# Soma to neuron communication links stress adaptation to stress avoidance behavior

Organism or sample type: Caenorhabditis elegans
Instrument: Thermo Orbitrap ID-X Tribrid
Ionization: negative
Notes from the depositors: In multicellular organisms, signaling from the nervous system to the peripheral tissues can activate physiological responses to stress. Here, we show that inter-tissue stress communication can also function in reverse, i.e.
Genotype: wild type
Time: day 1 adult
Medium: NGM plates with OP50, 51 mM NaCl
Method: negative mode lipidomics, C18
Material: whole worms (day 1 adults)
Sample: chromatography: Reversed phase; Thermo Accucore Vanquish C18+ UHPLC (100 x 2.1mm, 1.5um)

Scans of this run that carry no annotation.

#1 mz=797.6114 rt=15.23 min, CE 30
141.0169; 100
191.8511; 10
281.2493; 41
295.2658; 17
309.2802; 27
317.0841; 11
473.0124; 12
549.6254; 11

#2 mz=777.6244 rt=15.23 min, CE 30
121.0294; 100
168.0431; 5
777.6319; 12

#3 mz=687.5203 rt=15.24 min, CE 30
180.2043; 83
195.4620; 100

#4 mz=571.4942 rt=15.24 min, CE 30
86.8735; 93
217.2568; 79
273.1821; 100
311.8275; 94
351.6517; 100
487.1563; 94

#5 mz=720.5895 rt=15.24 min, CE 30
113.8869; 6
269.2485; 80
269.2807; 6
270.2523; 100
270.2861; 6
271.2564; 38
361.1328; 7
362.1365; 6
403.1954; 6
671.9611; 5

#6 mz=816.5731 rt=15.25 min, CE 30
100.9337; 18
158.9762; 24
159.0666; 21
253.2175; 19
281.2484; 100
282.2535; 29
307.2635; 27
308.2688; 33
723.1953; 17
743.6049; 67

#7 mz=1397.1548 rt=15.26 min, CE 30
279.2325; 100
329.2984; 8
478.3288; 8
671.9114; 9
740.5605; 61

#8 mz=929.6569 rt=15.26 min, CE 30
141.0168; 100
168.0434; 9
773.6174; 38

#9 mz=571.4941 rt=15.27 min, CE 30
105.9196; 98
431.8827; 98
468.0771; 100
529.4148; 97

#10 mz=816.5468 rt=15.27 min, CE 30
100.9198; 12
119.0356; 12
137.8922; 10
227.0884; 11
281.2484; 100
282.2538; 30
307.2630; 14
308.2672; 25
742.5770; 15
743.6096; 50

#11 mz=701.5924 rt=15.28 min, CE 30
241.2174; 93
253.2184; 8
254.2212; 4
267.2330; 12
268.2381; 5
281.2487; 100
420.2879; 4
438.2987; 9
478.3300; 8

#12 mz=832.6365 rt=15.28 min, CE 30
168.0430; 41
773.6171; 100
774.6262; 13

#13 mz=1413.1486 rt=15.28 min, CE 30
266.7331; 5
267.2343; 6
281.2098; 7
281.2482; 100
295.2637; 57
296.2689; 7
444.7792; 5
505.7071; 6
756.5524; 53
757.5555; 7

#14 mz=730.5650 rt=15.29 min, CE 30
140.0116; 4
255.2329; 12
267.2329; 100
268.2365; 7
281.2487; 6
282.2520; 5
283.2641; 34
295.2642; 25

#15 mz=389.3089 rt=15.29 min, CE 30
59.0138; 100
79.1025; 6
113.0605; 6
140.0949; 6

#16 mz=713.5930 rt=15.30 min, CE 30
213.2130; 92
340.8076; 97
564.7031; 100

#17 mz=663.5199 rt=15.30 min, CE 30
100.4934; 100
209.6081; 100

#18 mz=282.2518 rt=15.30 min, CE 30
54.7258; 9
54.8842; 7
60.2124; 7
60.2562; 8
75.5799; 8
76.4036; 7
78.2838; 8
112.2411; 8
253.9341; 7
282.2523; 100

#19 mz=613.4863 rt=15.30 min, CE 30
65.3262; 97
70.8172; 76
72.5949; 71
122.1553; 79
166.0223; 100
382.5402; 87

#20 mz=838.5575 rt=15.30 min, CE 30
281.2490; 100
295.2645; 49
305.2505; 7
307.2665; 4
311.3006; 5
756.5535; 26

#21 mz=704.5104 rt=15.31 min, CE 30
79.0381; 11
165.9347; 11
241.2149; 48
242.2217; 36
243.2231; 21
267.2366; 11
281.2484; 87
282.2523; 100
283.2570; 45
304.3133; 9
465.9479; 10

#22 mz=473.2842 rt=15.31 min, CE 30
53.6519; 10
56.8199; 10
59.0139; 41
145.5826; 9
310.2979; 10
473.2848; 100

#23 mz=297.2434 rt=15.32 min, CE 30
167.9957; 6
297.2433; 100

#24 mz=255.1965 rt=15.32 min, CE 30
72.9842; 8
255.1980; 100

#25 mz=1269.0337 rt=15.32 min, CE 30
133.0046; 56
281.2488; 100
295.2664; 48
406.1087; 51
610.4667; 46

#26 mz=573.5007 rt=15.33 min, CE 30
61.9886; 100
102.3359; 34
249.7313; 33

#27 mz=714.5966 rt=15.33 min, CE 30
80.9137; 19
165.1609; 20
265.2164; 100
279.2340; 29
547.2993; 20
626.9141; 20

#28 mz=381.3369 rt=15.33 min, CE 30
53.2519; 17
90.4876; 20
381.3346; 100

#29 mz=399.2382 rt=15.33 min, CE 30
59.0139; 100
250.0630; 41
270.1167; 40
291.5797; 36

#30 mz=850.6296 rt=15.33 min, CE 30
168.0430; 46
169.0466; 11
170.0469; 6
773.6204; 4
774.6205; 12
775.6242; 37
776.6273; 100
777.6348; 4

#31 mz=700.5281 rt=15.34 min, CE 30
253.2173; 8
267.2330; 100
268.2356; 5
450.2992; 8
700.5270; 12

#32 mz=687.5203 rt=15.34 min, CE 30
102.7959; 81
110.1565; 82
145.6839; 91
396.6388; 100

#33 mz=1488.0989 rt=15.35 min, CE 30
196.0399; 7
267.2329; 100
268.2371; 10
281.2493; 92
282.2523; 13
283.2651; 26
295.2646; 46
492.3049; 7
700.5312; 8
730.5410; 35
756.5582; 28
757.5547; 13

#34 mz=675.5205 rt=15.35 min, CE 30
116.9004; 21
174.7307; 17
227.2028; 100
252.5085; 19

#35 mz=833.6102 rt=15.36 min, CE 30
168.0428; 46
281.2481; 10
284.2685; 5
301.2187; 8
440.0761; 4
759.6194; 6
773.6188; 100
774.6245; 14

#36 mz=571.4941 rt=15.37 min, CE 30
78.0162; 80
109.8883; 93
222.9833; 85
254.8321; 94
534.4639; 100

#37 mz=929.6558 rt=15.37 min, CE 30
141.0168; 100
168.0435; 10
702.5405; 5
773.6213; 34
774.6214; 5

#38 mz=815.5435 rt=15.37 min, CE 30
99.0323; 26
101.9191; 22
203.8534; 25
230.1776; 28
236.9394; 26
267.2339; 34
281.2495; 100
682.2999; 24

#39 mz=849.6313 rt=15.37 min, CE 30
168.0430; 42
169.0466; 7
773.6159; 5
774.6212; 26
775.6242; 100
776.6244; 6

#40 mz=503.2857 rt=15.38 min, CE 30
59.0139; 100
64.7202; 34
110.1848; 33
137.1334; 30
327.8002; 35

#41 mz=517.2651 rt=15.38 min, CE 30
59.0138; 100
59.8968; 44
97.0656; 49
221.0068; 36
245.8694; 39
254.9777; 40
392.3007; 38
469.2443; 39
508.6636; 42

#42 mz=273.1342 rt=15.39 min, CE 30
57.0346; 26
59.0138; 96
74.0046; 20
87.0089; 36
99.0457; 21
213.0773; 100
273.1361; 97

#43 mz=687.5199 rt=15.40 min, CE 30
72.7608; 100
86.3386; 93
144.3778; 93
442.6245; 92
645.0834; 96

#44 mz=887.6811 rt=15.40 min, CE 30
97.0298; 49
115.0400; 100
566.1464; 45
585.5507; 41
597.8828; 45
618.1090; 40
665.5438; 43

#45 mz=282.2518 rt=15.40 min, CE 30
71.9744; 6
111.7843; 7
282.2514; 100

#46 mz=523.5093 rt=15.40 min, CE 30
59.0140; 1
61.9883; 1
214.7882; 1
523.5101; 100

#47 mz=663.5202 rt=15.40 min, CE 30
90.2238; 83
102.7017; 88
158.1839; 100
367.6581; 99

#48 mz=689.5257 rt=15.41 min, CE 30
95.9656; 82
127.0398; 100
295.7609; 92
333.1288; 84
349.7631; 89

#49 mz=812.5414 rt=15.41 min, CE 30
193.1083; 7
267.2331; 100
281.2501; 14
283.2655; 41
307.2658; 11
586.7897; 6
706.4047; 7
730.5310; 33

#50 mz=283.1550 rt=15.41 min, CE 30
239.1673; 61
283.1562; 100

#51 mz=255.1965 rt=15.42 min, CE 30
87.0087; 8
255.1972; 100

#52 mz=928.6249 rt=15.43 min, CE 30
141.0168; 100
277.7638; 6
281.2505; 8
283.8797; 6
622.0848; 7
773.6235; 10
921.7300; 8

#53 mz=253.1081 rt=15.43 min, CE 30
209.1540; 100
253.1086; 19

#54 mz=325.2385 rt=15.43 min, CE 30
76.0275; 45
121.1467; 44
283.2386; 41
325.2391; 100

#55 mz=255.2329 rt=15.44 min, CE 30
87.0089; 1
255.2327; 100

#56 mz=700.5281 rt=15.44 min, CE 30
239.2025; 24
253.2178; 36
267.2325; 100
281.2496; 23
700.5267; 14

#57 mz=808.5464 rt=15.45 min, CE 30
279.2330; 100
280.2365; 5
464.3148; 10
726.5450; 20

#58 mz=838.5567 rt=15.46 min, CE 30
100.8705; 12
140.1015; 10
240.2944; 12
279.2335; 100
281.2498; 46
295.2649; 15
297.2806; 27
311.2954; 15
334.6545; 12
756.5565; 30
757.5434; 16

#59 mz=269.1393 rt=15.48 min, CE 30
122.0722; 100

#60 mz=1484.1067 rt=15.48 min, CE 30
279.1935; 4
279.2330; 100
280.2376; 7
281.2492; 6
297.2795; 14
464.3143; 6
726.5417; 16
756.5545; 14
